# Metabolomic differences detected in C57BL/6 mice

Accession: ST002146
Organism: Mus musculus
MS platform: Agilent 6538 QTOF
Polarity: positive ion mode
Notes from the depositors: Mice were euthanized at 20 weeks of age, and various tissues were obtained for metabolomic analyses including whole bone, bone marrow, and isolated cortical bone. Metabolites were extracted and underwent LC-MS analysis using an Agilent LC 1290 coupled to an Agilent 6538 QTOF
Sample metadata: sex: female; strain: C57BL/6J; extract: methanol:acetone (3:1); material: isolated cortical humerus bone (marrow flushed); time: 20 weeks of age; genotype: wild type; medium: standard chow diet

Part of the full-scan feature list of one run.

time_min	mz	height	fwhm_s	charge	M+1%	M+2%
3.82	596.325	1.8e4	11	2	63	-
3.82	602.328	1.7e4	8	2	58	-
3.82	266.068	1.6e4	38	1	13	-
3.82	588.841	1.2e4	26	2	39	-
3.82	248.866	9.1e3	23	-	-	-
3.84	282.043	1.5e4	38	1	12	10
3.86	681.323	7.8e3	12	1	33	-
3.88	629.305	1.2e5	11	1	32	13
3.88	614.336	3.8e4	12	1	27	-
3.88	232.891	1.9e4	29	-	-	-
3.88	234.891	7.7e3	31	-	-	-
3.88	318.157	7.4e3	14	2	37	-
3.93	120.097	2.7e4	22	-	-	-
4.00	192.010	2.6e4	15	-	-	-
4.00	618.343	1.9e4	14	2	65	-
4.00	610.352	1.3e4	15	2	64	-
4.02	132.075	5.5e4	12	1	6	-
4.02	616.355	3.9e4	14	2	61	-
4.02	624.341	2.5e4	12	2	61	-
4.02	176.035	2.3e4	12	-	-	-
4.02	608.369	2.1e4	15	2	52	-
4.02	626.333	9.6e3	11	2	61	-
4.09	169.983	9.4e4	12	1	3	4
4.09	185.958	5.9e4	15	1	3	12
4.09	148.000	1.1e4	8	-	-	-
4.11	673.330	1.3e5	10	1	31	14
4.11	340.176	2.0e4	11	2	33	-
4.11	316.980	1.1e4	10	-	-	-
4.11	332.953	9.4e3	11	-	-	-
4.13	657.363	7.2e4	12	1	32	8
4.13	201.928	3.4e4	33	-	-	-
4.13	321.928	1.3e4	22	-	-	-
4.13	305.957	1.1e4	15	-	-	-
4.13	680.433	8.1e3	10	1	28	-
4.16	203.929	7.3e3	34	-	-	-
4.20	648.343	1.6e4	14	2	65	-
4.20	640.354	1.4e4	14	2	86	-
4.25	646.352	2.9e4	12	2	64	-
4.25	638.367	2.7e4	14	2	70	-
4.25	630.378	1.0e4	12	-	-	-
4.27	102.127	2.5e5	53	1	8	-
4.27	136.110	7.4e4	97	-	-	-
4.29	242.922	2.3e4	18	-	-	-
4.32	122.923	3.1e4	15	-	-	-
4.32	258.896	1.8e4	14	-	-	-
4.32	274.870	8.4e3	12	-	-	-
4.32	106.948	7.6e3	35	-	-	-
4.32	337.902	7.1e3	22	-	-	-
4.34	362.189	1.6e4	11	1	12	-
4.36	106.108	1.5e4	38	-	-	-
4.36	167.152	1.4e4	37	-	-	-
4.36	370.175	8.2e3	10	2	34	-
4.38	717.353	9.4e4	11	1	35	17
4.38	701.385	2.5e4	11	1	35	11
4.38	207.982	2.2e4	5	1	7	-
4.38	139.121	1.1e4	18	-	-	-
4.38	328.009	8.1e3	11	-	-	-
4.38	339.003	7.6e3	8	-	-	-
4.41	132.075	1.9e5	7	1	5	-
4.41	192.010	5.6e4	7	1	5	-
4.41	176.035	3.8e4	7	-	-	-
4.41	192.121	3.1e4	10	-	-	-
4.41	188.065	2.3e4	7	-	-	-
4.41	670.356	1.6e4	14	2	51	-
4.41	114.065	1.1e4	5	-	-	-
4.41	339.009	7.7e3	11	-	-	-
4.43	332.198	3.1e4	7	1	17	-
4.45	120.078	1.7e5	8	1	12	-
4.45	103.053	3.2e4	7	-	-	-
4.45	668.367	2.6e4	11	2	68	-
4.45	660.380	2.0e4	12	2	67	-
4.45	176.159	1.9e4	7	-	-	-
4.45	166.083	1.4e4	8	-	-	-
4.45	242.012	1.1e4	10	-	-	-
4.45	210.043	1.1e4	8	-	-	-
4.45	182.075	8.4e3	22	-	-	-
4.47	652.397	7.2e3	11	2	80	-
4.47	148.000	7.2e3	14	-	-	-
4.50	332.953	8.3e3	12	-	-	-
4.52	100.109	6.0e4	59	1	7	-
4.54	112.895	3.0e4	38	-	-	-
4.54	126.019	1.3e4	22	-	-	-
4.56	114.891	1.4e4	34	-	-	-
4.59	387.277	9.7e3	20	1	24	-
4.61	384.196	5.2e4	10	2	41	-
4.61	392.186	2.1e4	8	2	48	-
4.63	745.408	3.9e4	10	1	36	11
4.63	761.388	3.1e4	11	1	37	18
4.63	154.056	2.9e4	7	1	5	-
4.63	229.149	1.3e4	16	-	-	-
4.63	188.065	1.0e4	7	-	-	-
4.63	133.076	8.1e3	7	-	-	-
4.66	682.394	1.7e4	11	2	62	-
4.66	310.218	8.1e3	7	-	-	-
4.68	674.405	1.8e4	10	2	61	-
4.68	165.050	1.8e4	8	-	-	-
4.68	192.155	1.8e4	48	-	-	-
4.68	226.043	1.4e4	8	-	-	-
4.68	119.048	9.4e3	8	-	-	-
4.68	210.048	9.0e3	10	-	-	-
4.68	182.080	7.1e3	10	-	-	-
4.70	169.983	3.2e4	16	-	-	-
4.70	137.106	1.3e4	135	-	-	-
4.70	365.100	8.3e3	31	1	18	-
4.72	376.187	3.6e4	11	1	21	-
4.72	172.130	2.9e4	10	-	-	-
4.75	365.293	4.4e4	8	1	23	4
4.75	152.115	1.7e4	98	-	-	-
4.75	174.143	1.3e4	22	-	-	-
4.77	124.086	1.7e6	18	-	-	-
4.77	138.101	1.4e5	105	1	9	-
4.77	748.516	1.1e4	10	1	52	-
4.77	485.351	9.8e3	5	1	30	-
4.79	792.543	2.3e4	8	1	35	20
4.79	790.527	1.0e4	5	1	47	-
4.79	788.514	9.8e3	10	-	-	-
4.79	814.527	9.2e3	7	1	45	21
4.79	724.516	7.3e3	10	1	46	-
4.81	764.510	1.9e4	8	1	46	-
4.81	166.128	1.0e4	76	-	-	-
4.81	793.542	1.0e4	10	1	46	-
4.81	124.202	9.0e3	41	-	-	-
4.81	461.255	8.1e3	26	-	-	-
4.84	696.420	9.3e3	10	2	79	-
4.84	786.494	7.5e3	11	1	56	-
4.86	125.087	1.4e5	112	-	-	-
4.86	406.214	3.1e4	10	2	41	-
4.86	789.433	2.8e4	10	1	41	-
4.86	805.411	1.7e4	8	1	33	17
4.86	214.003	1.2e4	23	-	-	-
4.86	812.513	7.9e3	12	1	43	-
4.88	704.409	1.0e4	11	2	58	-
4.88	696.916	8.8e3	11	2	44	-
4.93	164.024	2.2e4	14	-	-	-
4.93	179.997	9.5e3	14	-	-	-
5.09	150.012	1.0e4	19	-	-	-
5.11	428.227	3.7e4	10	2	34	-
5.11	833.464	1.7e4	10	1	51	13
5.11	436.209	1.2e4	8	2	40	-
5.11	849.434	9.5e3	10	1	39	31
5.18	160.031	2.8e4	11	1	6	-
5.18	176.002	7.7e3	11	-	-	-
5.20	116.069	2.8e4	12	1	8	-
5.20	194.112	9.5e3	12	1	19	-
5.34	458.228	9.8e3	8	2	55	-
5.36	450.237	3.3e4	8	2	45	-
5.36	877.485	1.0e4	8	1	45	16
5.38	158.114	1.2e4	12	1	12	-
5.43	191.038	2.6e4	22	-	-	-
5.45	144.099	2.2e4	14	1	9	-
5.52	156.039	1.5e4	14	1	7	-
5.54	118.082	2.1e5	15	1	7	1
5.54	140.066	2.2e4	12	1	9	-
5.56	466.326	1.3e4	15	1	26	-
5.59	472.247	3.6e4	7	2	38	-
5.59	548.264	2.4e4	12	-	-	-
5.59	464.308	1.2e4	14	1	26	-
5.59	385.267	7.3e3	15	1	37	-
5.61	526.282	9.1e4	15	1	33	13
5.61	438.289	4.1e4	12	1	26	5
5.61	570.247	1.1e4	12	1	30	13
5.61	460.270	1.1e4	16	1	45	-
5.61	921.509	7.3e3	10	1	46	19
5.61	549.274	7.1e3	15	1	37	-
5.63	502.284	1.7e4	16	1	32	-
5.65	526.290	9.3e4	15	-	-	-
5.68	480.300	1.8e4	12	1	30	-
5.72	482.314	6.0e4	14	1	23	6
5.72	504.297	1.7e4	14	1	24	-
5.77	454.283	2.6e4	12	1	24	-
5.77	476.269	7.4e3	15	1	30	-
5.81	139.100	8.1e3	22	-	-	-
5.84	494.264	3.2e4	8	2	54	-
5.84	502.253	1.0e4	5	2	56	-
5.86	449.146	1.2e4	16	-	-	-
5.86	471.122	8.7e3	14	1	23	-
5.88	878.557	1.3e4	8	1	56	-
5.88	395.097	9.3e3	16	1	20	-
5.88	511.098	8.7e3	19	1	25	-
5.90	451.160	1.3e5	18	1	21	5
5.90	473.140	1.2e5	18	1	22	5
5.90	553.079	1.0e4	19	1	22	37
5.93	495.123	4.0e4	18	1	21	5
5.93	489.113	1.2e4	15	1	20	13
5.95	854.560	1.2e4	11	1	54	-
5.97	856.573	1.9e4	8	1	59	23
6.00	834.589	7.1e4	7	1	49	18
6.00	830.555	6.6e4	8	1	47	-
6.00	832.571	3.4e4	10	1	47	-
6.00	852.538	1.4e4	8	1	55	-
6.02	124.086	1.3e6	29	-	-	-
6.02	806.556	2.8e5	8	1	50	20
6.02	828.542	7.2e4	8	1	49	-
6.02	810.591	3.1e4	8	1	46	16
6.02	886.501	8.6e3	8	1	63	53
6.04	782.559	8.8e4	8	1	48	29
6.04	804.542	3.0e4	8	1	50	-
6.04	478.320	1.1e4	14	1	30	-
6.04	524.265	1.0e4	8	2	41	-
6.06	516.277	3.5e4	8	2	51	-
